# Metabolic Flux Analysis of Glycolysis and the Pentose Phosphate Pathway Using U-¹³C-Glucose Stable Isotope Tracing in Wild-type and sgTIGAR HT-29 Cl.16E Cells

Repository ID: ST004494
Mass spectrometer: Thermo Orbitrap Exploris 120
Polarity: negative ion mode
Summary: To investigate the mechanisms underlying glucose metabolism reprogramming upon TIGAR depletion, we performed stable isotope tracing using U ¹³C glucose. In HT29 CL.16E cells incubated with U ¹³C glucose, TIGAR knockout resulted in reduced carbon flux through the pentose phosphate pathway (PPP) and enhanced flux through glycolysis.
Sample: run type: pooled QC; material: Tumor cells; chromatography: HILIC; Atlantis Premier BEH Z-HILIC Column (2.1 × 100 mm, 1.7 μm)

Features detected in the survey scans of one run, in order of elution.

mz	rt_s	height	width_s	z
1021.010	271	2.9e4	2	-
432.058	272	2.8e5	2	1
760.071	272	2.7e5	3	1
611.076	272	2.6e5	2	-
775.082	272	2.5e5	2	1
717.040	272	2.2e5	2	-
963.049	272	2.1e5	3	1
896.059	272	2.0e5	2	1
978.062	272	2.0e5	2	-
708.090	272	1.8e5	2	1
814.056	272	1.8e5	2	-
790.093	272	1.7e5	2	-
529.073	272	1.4e5	2	-
620.026	272	1.3e5	3	-
422.178	272	1.1e5	3	1
993.074	272	9.8e4	2	-
539.044	272	9.7e4	3	-
911.072	272	8.9e4	1	-
460.167	272	8.8e4	5	1
732.052	272	8.8e4	2	-
815.016	272	8.5e4	2	-
921.042	272	8.0e4	2	-
742.022	272	7.4e4	3	-
554.054	272	7.3e4	3	-
824.026	272	7.2e4	3	-
839.038	272	6.9e4	3	-
1002.023	272	6.6e4	2	1
694.042	272	6.5e4	3	-
897.016	272	6.4e4	3	-
636.058	272	6.3e4	2	-
857.084	272	6.2e4	2	-
709.053	272	6.2e4	2	-
441.009	272	6.1e4	3	-
597.028	272	5.9e4	3	-
757.033	272	5.7e4	2	-
872.096	272	5.6e4	2	-
791.055	272	4.9e4	2	-
979.017	272	4.5e4	2	1
830.027	272	4.4e4	2	-
939.006	272	4.3e4	2	-
651.069	272	4.1e4	2	-
994.026	272	3.9e4	2	2
776.044	272	3.7e4	3	1
843.078	272	3.7e4	2	-
954.017	272	3.7e4	2	-
1017.036	272	3.6e4	2	-
627.050	272	3.6e4	2	-
759.991	272	3.5e4	3	-
472.241	272	3.5e4	4	-
472.051	272	3.3e4	2	-
1009.039	272	3.3e4	2	-
925.081	272	3.2e4	2	-
404.167	272	3.2e4	5	-
724.064	272	3.1e4	1	-
1018.056	272	3.0e4	2	-
1036.015	272	3.0e4	2	-
569.065	272	3.0e4	2	-
544.083	272	2.9e4	2	-
626.087	272	7.5e4	2	-
612.039	272	6.4e4	2	-
829.070	272	4.9e4	2	-
625.091	272	4.9e4	2	-
912.027	272	4.8e4	2	-
504.263	272	4.5e4	6	1
804.106	272	4.0e4	3	-
722.100	272	3.9e4	3	-
620.991	272	3.8e4	4	-
573.117	272	3.6e4	4	-
806.066	272	3.2e4	2	-
857.005	272	2.9e4	2	-
813.058	273	9.0e4	3	-
895.062	273	8.9e4	3	-
707.094	273	8.3e4	2	-
610.081	273	7.5e4	3	-
404.104	273	7.3e4	4	-
910.074	273	6.5e4	2	-
528.078	273	5.9e4	3	-
828.069	273	5.0e4	3	-
789.097	273	5.0e4	3	-
992.075	273	4.7e4	2	-
446.075	273	4.2e4	2	-
496.178	273	3.5e4	4	-
1007.086	273	3.1e4	2	-
692.084	273	1.0e5	3	-
513.066	273	8.2e4	3	-
677.073	273	7.9e4	2	-
880.051	273	7.8e4	3	-
595.070	273	7.6e4	3	-
431.063	273	6.5e4	3	-
977.067	273	5.7e4	3	-
774.087	273	4.8e4	3	-
783.038	274	8.7e4	3	-
701.033	274	8.2e4	2	-
865.040	274	6.0e4	2	-
416.052	274	5.8e4	3	-
962.054	274	5.6e4	2	-
947.045	274	4.8e4	2	-
759.076	274	4.5e4	2	-
619.031	274	4.1e4	2	-
855.069	274	4.0e4	3	-
